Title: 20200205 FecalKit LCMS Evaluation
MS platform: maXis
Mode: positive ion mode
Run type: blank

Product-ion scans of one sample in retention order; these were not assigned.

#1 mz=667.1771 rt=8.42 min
{"mass": [429.082, 239.081, 355.057, 359.018, 431.078, 341.009, 207.014, 430.092, 221.066, 149.023, 299.053, 360.020, 371.087, 185.011, 432.078, 266.987, 167.030, 361.025, 357.055, 209.059, 314.263, 147.042, 342.023, 284.997, 328.068, 165.063, 109.073, 260.798, 295.086, 500.603, 313.096, 384.946, 491.052, 664.481, 212.969, 216.925],
 "rel": [100, 49, 38, 36, 32, 30, 27, 26, 20, 19, 19, 19, 18, 18, 17, 16, 16, 16, 15, 14, 13, 13, 13, 12, 12, 12, 11, 10, 10, 10, 10, 10, 10, 10, 9, 9]}

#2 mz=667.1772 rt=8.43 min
{"mass": [429.083, 359.021, 355.063, 149.024, 341.007, 221.066, 184.867, 207.017, 356.062, 431.092, 209.021, 361.014, 665.456, 430.091, 190.984, 266.985, 267.986, 239.080, 349.123, 371.088, 284.997, 281.038, 445.107, 131.158, 324.975, 343.015, 357.059, 489.043, 208.016, 165.066, 325.981, 380.225, 384.138, 653.472, 299.058, 357.135],
 "rel": [100, 46, 29, 27, 27, 21, 20, 19, 18, 16, 16, 15, 14, 14, 13, 13, 13, 12, 12, 12, 12, 11, 10, 10, 10, 10, 10, 9, 9, 9, 9, 9, 9, 9, 8, 8]}

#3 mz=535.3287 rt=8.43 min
{"mass": [184.868, 251.110, 235.120, 533.335, 533.300, 403.346, 221.033, 282.264, 473.996, 81.040, 141.067, 196.847, 203.033, 419.354, 137.040, 321.809, 97.037, 109.073, 335.155, 239.102, 300.804, 321.236, 365.096, 476.292, 494.962, 101.033, 160.035, 281.279, 283.157, 123.007, 136.085, 365.139, 494.995, 532.341, 355.097, 268.960],
 "rel": [100, 62, 56, 51, 46, 43, 42, 39, 39, 38, 38, 38, 38, 37, 36, 35, 34, 34, 34, 33, 33, 33, 31, 31, 31, 30, 30, 30, 30, 29, 29, 29, 29, 28, 27, 26]}

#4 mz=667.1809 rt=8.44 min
{"mass": [429.083, 430.081, 355.067, 341.008, 431.083, 269.139, 225.027, 267.112, 279.104, 359.019, 266.987, 323.134, 343.011, 141.068, 147.019, 259.815, 235.114, 315.011, 277.123, 315.189, 361.007, 111.051, 221.078, 277.163, 356.075, 138.040, 149.033, 167.084, 211.074, 665.400, 405.423, 663.786, 319.221, 628.467, 83.056, 270.191],
 "rel": [100, 50, 38, 36, 23, 19, 18, 16, 16, 16, 15, 15, 14, 14, 14, 13, 12, 12, 12, 12, 11, 11, 11, 11, 11, 11, 11, 11, 11, 11, 10, 10, 10, 10, 10, 10]}

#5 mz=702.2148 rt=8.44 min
{"mass": [371.095, 223.048, 355.064, 429.083, 373.084, 300.048, 372.095, 359.018, 297.068, 190.981, 184.869, 341.006, 207.024, 284.995, 427.221, 374.090, 445.114, 267.989, 446.108, 475.151, 282.048, 324.972, 401.171, 670.204, 194.969, 360.183, 225.044, 318.790, 559.486, 367.159, 547.336, 83.054, 420.822, 428.241, 499.973, 249.977],
 "rel": [100, 53, 52, 38, 30, 28, 27, 23, 23, 19, 18, 17, 15, 15, 15, 14, 14, 13, 13, 13, 13, 13, 13, 13, 12, 12, 12, 12, 12, 11, 11, 11, 11, 11, 11, 11]}

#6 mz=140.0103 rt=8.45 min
{"mass": [140.011, 80.917, 82.914, 123.042, 97.029, 126.945, 116.944],
 "rel": [100, 28, 6, 5, 4, 4, 3]}

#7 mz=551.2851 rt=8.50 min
{"mass": [298.330, 531.471, 549.238, 285.123, 150.038, 506.889, 123.055, 163.060, 303.169, 221.110, 530.939, 185.037, 107.055, 301.054, 101.035, 252.121, 299.099, 311.119, 407.155, 200.930, 325.219, 549.282, 549.343, 107.939, 132.960, 263.911, 391.198, 140.043, 549.476, 261.092, 266.834, 342.756, 363.161, 493.160, 503.364, 549.388],
 "rel": [100, 67, 61, 51, 48, 47, 46, 44, 44, 42, 42, 41, 40, 40, 39, 39, 39, 39, 38, 37, 37, 37, 36, 34, 34, 34, 34, 33, 33, 32, 32, 32, 32, 32, 32, 32]}

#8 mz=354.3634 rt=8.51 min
{"mass": [354.367, 167.040, 181.067, 325.161, 123.055, 116.080, 163.038, 97.072, 337.149, 182.066, 124.061, 195.154, 243.097, 284.280, 96.058, 95.014, 217.059, 167.122, 201.114, 310.307, 184.147, 352.360, 267.251, 352.185, 216.911, 221.100, 268.289, 331.279, 285.283, 293.085, 127.028, 99.089, 211.115, 207.082],
 "rel": [100, 14, 13, 13, 13, 11, 11, 11, 10, 10, 9, 9, 9, 9, 9, 8, 8, 8, 8, 8, 8, 7, 7, 7, 7, 7, 7, 7, 7, 7, 6, 6, 6, 5]}

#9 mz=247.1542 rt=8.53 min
{"mass": [124.062, 247.154, 125.064, 148.065, 206.122, 124.093, 230.129],
 "rel": [100, 12, 11, 8, 2, 2, 2]}

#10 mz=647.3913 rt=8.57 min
{"mass": [647.390, 80.918, 645.511, 429.747, 190.878, 421.198, 328.143, 239.116, 420.881, 606.985, 341.151, 185.867, 216.905, 297.116, 479.279, 101.028, 344.757, 461.040, 123.017, 227.073, 419.190, 306.204, 165.068, 213.101, 306.821, 314.166, 355.143, 485.799, 312.960, 412.148, 497.084, 263.993, 309.113, 403.163, 479.217, 438.208],
 "rel": [100, 12, 11, 11, 9, 9, 8, 8, 8, 8, 8, 7, 7, 7, 7, 7, 7, 7, 6, 6, 6, 6, 6, 6, 6, 6, 6, 6, 6, 6, 6, 6, 6, 6, 6, 6]}

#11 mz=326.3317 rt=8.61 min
{"mass": [326.333, 324.307, 185.142, 124.997, 80.916, 216.876, 251.117, 211.012, 194.102, 228.078, 237.091, 315.070, 107.942, 137.034, 201.870, 123.019, 97.034, 163.092, 253.133, 99.015, 183.039, 124.051, 153.102, 90.947, 151.094, 237.135, 309.264, 229.105, 263.890, 97.074, 209.058, 252.105, 284.797, 293.975, 324.795, 99.087],
 "rel": [100, 7, 6, 6, 6, 5, 5, 5, 5, 5, 5, 4, 4, 4, 4, 4, 4, 4, 4, 4, 4, 4, 4, 3, 3, 3, 3, 3, 3, 3, 3, 3, 3, 3, 3, 3]}

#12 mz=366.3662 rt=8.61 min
{"mass": [366.363, 284.284, 137.075, 223.074, 289.102, 237.097, 260.152, 138.027, 82.913, 193.068, 280.078, 225.085, 308.181, 139.086, 349.347, 155.050, 206.870, 123.015, 149.074, 283.245, 295.140, 242.224, 90.952, 182.166, 266.087, 364.168, 239.064, 111.055, 220.096, 191.047, 364.037, 184.868, 153.030, 200.839, 247.057, 291.153],
 "rel": [100, 71, 25, 22, 17, 16, 16, 14, 14, 14, 13, 13, 13, 13, 12, 12, 12, 11, 11, 11, 11, 11, 11, 11, 11, 10, 10, 9, 9, 9, 9, 8, 8, 8, 8, 8]}

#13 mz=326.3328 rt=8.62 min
{"mass": [326.332, 185.869, 282.229, 324.321, 280.179, 167.120, 253.092, 271.157, 186.970, 183.042, 324.127, 110.982, 184.093, 230.854, 109.039, 284.321, 80.920, 217.088, 243.873, 90.948, 150.045, 324.175, 178.069, 244.122, 310.300, 89.029, 98.893, 240.106, 297.044, 309.288, 115.052, 239.110, 288.851, 281.141, 123.008, 125.001],
 "rel": [100, 5, 5, 5, 5, 4, 4, 4, 4, 4, 4, 4, 4, 4, 4, 4, 4, 4, 4, 3, 3, 3, 3, 3, 3, 3, 3, 3, 3, 3, 3, 3, 3, 3, 3, 3]}

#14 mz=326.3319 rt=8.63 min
{"mass": [326.332, 209.058, 203.058, 307.240, 215.880, 284.320, 153.036, 132.064, 185.023, 115.050, 184.866, 80.919, 124.020, 139.019, 249.095, 101.030, 123.015, 125.000, 212.048, 158.944, 293.152, 185.058, 308.137, 153.106, 183.045, 181.025, 232.842, 245.944, 282.263, 137.031, 155.059, 95.016, 256.110, 281.233, 324.200, 233.887],
 "rel": [100, 5, 5, 5, 5, 5, 4, 4, 4, 4, 4, 4, 4, 4, 4, 3, 3, 3, 3, 3, 3, 3, 3, 3, 3, 3, 3, 3, 3, 3, 3, 3, 3, 2, 2, 2]}

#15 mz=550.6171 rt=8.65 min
{"mass": [298.332, 123.020, 95.056, 381.183, 197.059, 82.915, 343.209, 307.210, 435.151, 251.117, 372.912, 449.220, 548.442, 309.224, 326.132, 431.209, 180.125, 211.992, 154.149, 361.166, 151.031, 337.148, 133.957, 190.882, 352.241, 353.163, 369.810, 491.370, 221.095, 376.976, 139.116, 265.089, 291.143, 414.044, 433.362, 547.289],
 "rel": [100, 36, 32, 32, 30, 23, 22, 22, 21, 21, 21, 21, 19, 19, 19, 19, 18, 18, 18, 18, 17, 17, 17, 17, 17, 17, 17, 17, 16, 16, 16, 16, 16, 16, 16, 16]}

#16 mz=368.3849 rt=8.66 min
{"mass": [368.382, 366.368, 123.016, 237.096, 80.920, 184.875, 283.099, 137.037, 267.115, 262.139, 279.109, 284.790, 151.124, 366.179, 177.073, 179.085, 200.188, 366.137, 125.038, 190.881, 173.114, 198.843, 333.113, 366.334, 97.036, 123.058, 134.078, 174.092, 179.039, 308.131, 350.261, 197.064, 355.058, 120.052, 181.065, 138.077],
 "rel": [100, 28, 24, 16, 16, 13, 13, 12, 11, 9, 9, 9, 9, 9, 8, 8, 8, 8, 8, 8, 8, 8, 8, 8, 7, 7, 7, 7, 7, 7, 7, 7, 7, 7, 7, 6]}

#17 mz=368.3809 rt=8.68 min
{"mass": [368.381, 200.183, 237.090, 123.015, 80.917, 366.363, 82.913, 355.066, 181.061, 184.870, 311.135, 319.197, 285.282, 284.281, 113.049, 163.060, 121.033, 222.102, 143.064, 193.064, 235.929, 249.086, 255.100, 295.104, 126.079, 153.031, 209.053, 247.152, 335.239, 277.141, 295.136, 253.098, 326.334, 212.999, 201.114, 284.814],
 "rel": [100, 21, 10, 8, 8, 7, 7, 7, 5, 5, 5, 5, 5, 4, 4, 4, 4, 4, 4, 4, 4, 4, 4, 4, 3, 3, 3, 3, 3, 3, 3, 3, 3, 3, 3, 3]}

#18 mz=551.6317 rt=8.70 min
{"mass": [551.627, 298.329, 266.884, 251.125, 517.470, 549.325, 303.057, 385.143, 503.246, 394.021, 549.667, 115.053, 268.103, 385.177, 266.103, 428.176, 494.246, 496.259, 549.279, 170.995, 384.876, 223.066, 320.807, 382.976, 171.054, 307.187, 493.264, 151.130, 197.057, 389.167, 492.113, 347.274, 381.283, 489.350, 161.114, 163.131],
 "rel": [100, 26, 13, 12, 12, 11, 11, 11, 11, 11, 11, 10, 9, 9, 9, 9, 9, 9, 9, 8, 8, 8, 8, 8, 8, 8, 8, 8, 8, 8, 8, 8, 8, 8, 7, 7]}

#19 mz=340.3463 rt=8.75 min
{"mass": [338.333, 340.345, 321.305, 97.073, 322.305, 135.092, 303.294, 114.064, 83.057, 111.090, 304.302, 80.917, 170.132, 149.110, 86.030, 125.068, 163.128, 269.253, 156.118, 95.056, 107.057, 111.054, 98.078, 139.089, 153.071, 100.048, 123.095, 219.196, 251.217, 109.076],
 "rel": [100, 33, 16, 12, 8, 8, 8, 7, 5, 5, 5, 4, 4, 4, 4, 3, 3, 3, 3, 3, 3, 3, 3, 3, 3, 2, 2, 2, 2, 2]}

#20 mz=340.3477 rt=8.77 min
{"mass": [338.333, 340.348, 321.306, 322.309, 83.056, 303.294, 97.073, 95.057, 121.076, 128.082, 97.038, 304.295, 98.078, 177.143, 109.074, 80.915, 107.059, 149.111, 100.048, 123.092, 114.071, 135.093, 125.070, 170.140, 81.042, 111.097, 323.317, 296.284, 163.125, 99.052, 151.122, 338.201, 209.173, 111.051, 293.048, 112.096],
 "rel": [100, 51, 19, 13, 10, 9, 7, 6, 6, 5, 5, 4, 4, 4, 4, 3, 3, 3, 3, 3, 3, 3, 3, 3, 3, 3, 2, 2, 2, 2, 2, 2, 2, 2, 2, 2]}

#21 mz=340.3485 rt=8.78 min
{"mass": [340.348, 338.332, 321.305, 97.072, 83.056, 322.306, 303.294, 304.296, 135.094, 139.091, 93.041, 81.039, 107.058, 156.116, 123.094, 282.264, 240.218, 212.184, 125.107, 114.064, 97.036, 226.203, 121.076, 338.144, 80.920, 126.112, 128.085, 152.130, 177.148, 95.058, 142.095, 268.244, 205.180, 221.212, 125.072, 213.197],
 "rel": [100, 79, 22, 11, 9, 8, 6, 5, 5, 5, 4, 4, 4, 4, 4, 3, 3, 3, 3, 3, 3, 3, 2, 2, 2, 2, 2, 2, 2, 2, 2, 2, 2, 2, 2, 2]}

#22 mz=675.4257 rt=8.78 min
{"mass": [675.433, 295.113, 284.808, 340.345, 121.036, 672.436, 100.091, 119.061, 529.514, 507.375, 256.815, 303.810, 336.976, 195.190, 673.567, 201.032, 342.770, 399.193, 490.903, 80.916, 632.340, 503.417, 247.045, 341.063, 505.712, 109.040, 184.871, 297.117, 504.980, 543.398, 155.081, 179.007, 292.130, 300.798, 327.175, 342.747],
 "rel": [100, 17, 17, 17, 15, 14, 12, 12, 12, 12, 11, 11, 11, 11, 11, 11, 11, 11, 11, 10, 10, 10, 10, 10, 10, 10, 10, 10, 10, 10, 9, 9, 9, 9, 9, 9]}

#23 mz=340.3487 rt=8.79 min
{"mass": [340.348, 338.332, 83.055, 321.305, 322.312, 303.299, 81.039, 156.120, 97.073, 111.090, 125.072, 142.102, 323.311, 163.129, 128.083, 121.076, 109.074, 80.916, 97.037, 95.056, 304.302, 114.065, 177.144, 254.236, 170.135, 209.062, 84.058, 86.031, 100.049, 256.248, 79.023, 99.088, 226.205, 102.067, 137.111, 198.172],
 "rel": [100, 46, 5, 5, 4, 4, 3, 3, 3, 2, 2, 2, 2, 2, 2, 2, 2, 2, 2, 2, 2, 2, 2, 2, 2, 1, 1, 1, 1, 1, 1, 1, 1, 1, 1, 1]}

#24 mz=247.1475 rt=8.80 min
{"mass": [124.062, 125.067, 148.065, 165.094, 80.916, 189.093, 107.031, 206.122],
 "rel": [100, 11, 6, 6, 4, 3, 2, 2]}

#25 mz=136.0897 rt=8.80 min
{"mass": [136.088, 135.998],
 "rel": [100, 62]}

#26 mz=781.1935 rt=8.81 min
{"mass": [781.188, 137.031, 147.049, 178.976, 373.096, 370.280, 465.278, 546.842, 335.172, 743.553, 133.078, 381.085, 210.976, 373.033, 603.290, 184.865, 198.164, 231.052, 345.798, 491.336, 502.401, 644.968, 293.127, 420.813, 124.059, 243.833, 281.097, 500.210, 196.993, 224.055, 330.152, 462.682, 143.020, 281.124, 339.281, 443.190],
 "rel": [100, 21, 19, 16, 16, 14, 14, 14, 13, 13, 13, 13, 13, 13, 13, 12, 12, 12, 12, 12, 12, 12, 12, 12, 12, 12, 12, 12, 11, 11, 11, 11, 11, 11, 11, 11]}

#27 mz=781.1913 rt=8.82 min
{"mass": [781.192, 225.023, 300.050, 777.595, 505.100, 135.059, 366.956, 481.248, 327.817, 397.216, 392.020, 400.726, 419.178, 250.015, 356.083, 328.095, 369.194, 400.174, 198.060, 250.174, 427.202, 566.816, 233.974, 487.494, 619.356, 402.310, 604.276, 253.102, 267.141, 409.168, 432.066, 453.309, 519.621, 583.925, 99.015, 196.935],
 "rel": [100, 6, 6, 5, 5, 5, 4, 4, 4, 4, 4, 4, 4, 4, 4, 4, 4, 4, 4, 4, 4, 4, 4, 4, 4, 4, 4, 3, 3, 3, 3, 3, 3, 3, 3, 3]}

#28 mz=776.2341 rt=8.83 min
{"mass": [355.056, 341.014, 281.042, 283.035, 772.679, 373.085, 371.096, 446.114, 773.694, 439.189, 608.919, 279.141, 774.646, 430.068, 197.068, 579.366, 429.085, 408.747, 442.726, 773.605, 179.046, 612.911, 250.105, 444.945, 316.158, 219.014, 284.996, 361.114, 317.107, 441.207, 235.120, 207.017, 471.335, 664.452, 142.054, 163.055],
 "rel": [100, 79, 76, 74, 65, 63, 60, 55, 54, 53, 52, 47, 46, 42, 41, 41, 40, 38, 38, 38, 37, 37, 35, 35, 34, 33, 33, 33, 32, 31, 30, 28, 28, 28, 28, 28]}

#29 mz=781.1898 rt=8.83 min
{"mass": [781.194, 372.089, 195.086, 371.096, 184.876, 299.051, 357.069, 200.081, 438.140, 375.103, 265.023, 267.976, 445.139, 178.981, 301.052, 171.116, 643.349, 701.403, 98.007, 208.013, 286.996, 310.181, 736.193, 266.014, 325.154, 333.187, 506.114, 763.635, 776.159, 225.853, 242.965, 731.987, 777.101, 138.040, 181.067, 205.108],
 "rel": [100, 6, 5, 4, 4, 3, 3, 3, 3, 3, 3, 3, 3, 3, 3, 2, 2, 2, 2, 2, 2, 2, 2, 2, 2, 2, 2, 2, 2, 2, 2, 2, 2, 2, 2, 2]}

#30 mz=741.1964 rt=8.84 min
{"mass": [299.049, 281.041, 429.085, 503.103, 149.021, 359.021, 282.035, 300.051, 343.015, 147.043, 505.101, 265.004, 418.987, 398.993, 207.014, 324.983, 564.084, 737.427, 504.097, 355.055, 416.029, 283.037, 543.330, 342.009, 327.966, 267.989, 240.087, 301.055, 437.202, 417.026, 239.080, 360.022, 344.969, 266.019, 379.163, 219.123],
 "rel": [100, 94, 66, 58, 54, 32, 26, 25, 24, 24, 22, 20, 19, 19, 18, 17, 17, 16, 16, 15, 15, 15, 15, 15, 14, 14, 13, 13, 13, 13, 13, 13, 12, 11, 11, 11]}

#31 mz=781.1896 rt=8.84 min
{"mass": [781.192, 372.098, 373.088, 371.094, 355.060, 300.058, 282.043, 446.113, 223.049, 356.061, 297.066, 779.498, 299.055, 429.085, 225.049, 341.011, 447.109, 266.983, 493.364, 361.026, 416.125, 533.377, 280.110, 777.449, 138.883, 611.345, 775.463, 167.038, 175.131, 621.320, 778.219, 695.332, 737.710, 265.089, 273.094, 162.889],
 "rel": [100, 4, 3, 3, 3, 2, 2, 2, 2, 2, 2, 2, 1, 1, 1, 1, 1, 1, 1, 1, 1, 1, 1, 1, 1, 1, 1, 1, 1, 1, 1, 1, 1, 1, 1, 1]}

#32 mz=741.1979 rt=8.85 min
{"mass": [299.051, 503.102, 281.039, 359.019, 326.959, 221.068, 355.059, 149.025, 300.050, 505.103, 429.083, 504.106, 342.763, 225.025, 147.044, 283.044, 341.008, 430.085, 167.034, 415.034, 239.082, 266.987, 343.010, 416.031, 431.093, 270.855, 207.017, 208.016, 301.043, 184.870, 344.967, 184.963, 295.100, 187.228, 282.038, 251.102],
 "rel": [100, 70, 68, 37, 34, 31, 30, 28, 23, 21, 20, 17, 17, 17, 15, 15, 15, 13, 12, 12, 11, 11, 11, 11, 10, 10, 10, 10, 9, 9, 8, 8, 8, 8, 7, 7]}

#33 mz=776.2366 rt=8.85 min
{"mass": [355.061, 371.095, 445.117, 281.040, 356.064, 266.988, 299.049, 225.024, 372.093, 297.068, 207.016, 357.054, 223.048, 341.009, 285.003, 286.996, 267.989, 283.019, 224.054, 360.020, 503.107, 504.101, 295.086, 359.024, 373.096, 485.390, 242.828, 368.789, 343.004, 696.973, 741.201, 150.023, 281.124, 726.175, 323.186, 727.155],
 "rel": [100, 85, 58, 51, 40, 38, 31, 30, 30, 26, 26, 24, 23, 21, 20, 15, 15, 14, 14, 14, 14, 14, 13, 13, 13, 13, 12, 12, 12, 12, 12, 10, 10, 10, 9, 9]}

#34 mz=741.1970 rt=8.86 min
{"mass": [299.050, 281.039, 503.106, 147.043, 504.101, 429.081, 355.060, 221.068, 359.022, 505.109, 300.052, 430.080, 326.956, 415.033, 301.049, 343.007, 149.022, 283.037, 123.019, 285.005, 266.984, 431.076, 341.022, 225.028, 360.015, 302.044, 327.963, 573.153, 341.006, 344.052, 178.949, 207.009, 241.109, 369.110, 223.069, 474.988],
 "rel": [100, 81, 77, 58, 47, 45, 44, 40, 40, 35, 33, 32, 26, 22, 22, 20, 20, 20, 16, 16, 14, 14, 13, 12, 12, 12, 12, 12, 11, 11, 10, 10, 10, 10, 10, 10]}

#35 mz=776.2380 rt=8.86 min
{"mass": [371.093, 223.049, 355.065, 207.012, 281.037, 359.017, 372.092, 445.112, 266.984, 446.117, 267.990, 503.109, 429.089, 299.047, 149.025, 167.037, 284.992, 383.170, 431.075, 520.143, 225.024, 519.117, 357.055, 505.107, 530.959, 209.059, 305.157, 181.063, 607.890, 281.088, 121.080, 342.209, 349.824, 353.186, 448.110, 525.287],
 "rel": [100, 59, 48, 43, 39, 33, 33, 31, 28, 24, 24, 24, 24, 24, 19, 19, 17, 17, 16, 15, 15, 15, 14, 14, 14, 13, 13, 13, 13, 12, 11, 11, 11, 11, 11, 11]}

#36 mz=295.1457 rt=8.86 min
{"mass": [237.094, 90.949, 179.053, 195.080, 259.082, 177.081, 293.200, 293.270, 293.159, 149.108, 95.055, 123.018, 175.138, 235.085, 293.131, 180.061, 251.111, 116.047, 179.080, 238.095, 209.059, 254.240, 260.198, 254.271, 114.063, 196.083],
 "rel": [100, 63, 41, 35, 29, 28, 28, 28, 26, 24, 23, 23, 23, 21, 21, 20, 20, 19, 19, 19, 18, 17, 17, 16, 14, 12]}

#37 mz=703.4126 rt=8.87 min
{"mass": [703.414, 671.382, 701.398, 483.239, 196.123, 497.280, 462.915, 251.116, 300.883, 633.095, 417.201, 123.057, 410.888, 464.926, 123.021, 602.726, 645.404, 635.322, 355.261, 507.681, 660.933, 700.604, 261.055, 379.202, 489.802, 538.712, 223.046, 700.467, 250.965, 361.159, 366.766, 319.057, 653.595, 660.288, 470.707, 622.950],
 "rel": [100, 13, 10, 9, 8, 8, 7, 7, 7, 7, 7, 6, 6, 6, 6, 6, 6, 6, 6, 6, 6, 6, 6, 6, 6, 6, 6, 6, 6, 6, 6, 5, 5, 5, 5, 5]}

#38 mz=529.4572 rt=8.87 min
{"mass": [529.452, 527.247, 190.885, 527.455, 178.982, 169.104, 205.076, 289.130, 526.300, 124.016, 140.879, 242.916, 285.063, 293.089, 443.972, 123.020, 231.051, 205.138, 314.233, 103.067, 289.169, 332.970, 269.090, 335.111, 123.152, 198.846, 179.081, 301.056, 358.734, 386.983, 443.221, 476.293, 193.031, 301.153, 184.891, 277.047],
 "rel": [100, 22, 21, 16, 14, 13, 13, 12, 12, 12, 12, 11, 11, 11, 11, 11, 11, 10, 10, 10, 10, 10, 10, 10, 10, 10, 9, 9, 9, 9, 9, 9, 9, 9, 8, 8]}

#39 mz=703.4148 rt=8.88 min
{"mass": [703.413, 671.391, 701.450, 197.059, 142.919, 458.258, 497.268, 648.283, 701.560, 255.065, 645.357, 341.157, 410.851, 329.144, 423.251, 455.179, 672.397, 237.093, 701.605, 124.064, 399.311, 471.088, 213.090, 371.091, 384.251, 701.392, 181.064, 204.083, 324.132, 538.060, 285.838, 631.336, 184.870, 283.057, 441.211, 536.957],
 "rel": [100, 19, 17, 14, 11, 9, 9, 9, 9, 9, 8, 8, 8, 8, 8, 8, 8, 7, 7, 7, 7, 7, 7, 7, 7, 7, 7, 7, 7, 7, 6, 6, 6, 6, 6, 6]}

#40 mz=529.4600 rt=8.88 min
{"mass": [529.457, 190.885, 80.917, 137.035, 439.237, 237.104, 486.972, 160.965, 223.077, 124.024, 361.026, 165.033, 299.128, 93.039, 272.136, 325.121, 190.955, 386.982, 90.951, 146.975, 195.083, 271.097, 209.100, 224.085, 381.318, 413.205, 448.973, 527.407, 133.958, 294.938, 527.289, 267.103, 283.134, 343.161, 179.086, 196.845],
 "rel": [100, 39, 18, 13, 12, 12, 11, 11, 10, 10, 10, 10, 9, 9, 9, 9, 8, 8, 8, 8, 8, 8, 8, 8, 8, 8, 8, 8, 7, 7, 7, 7, 6, 6, 6, 6]}
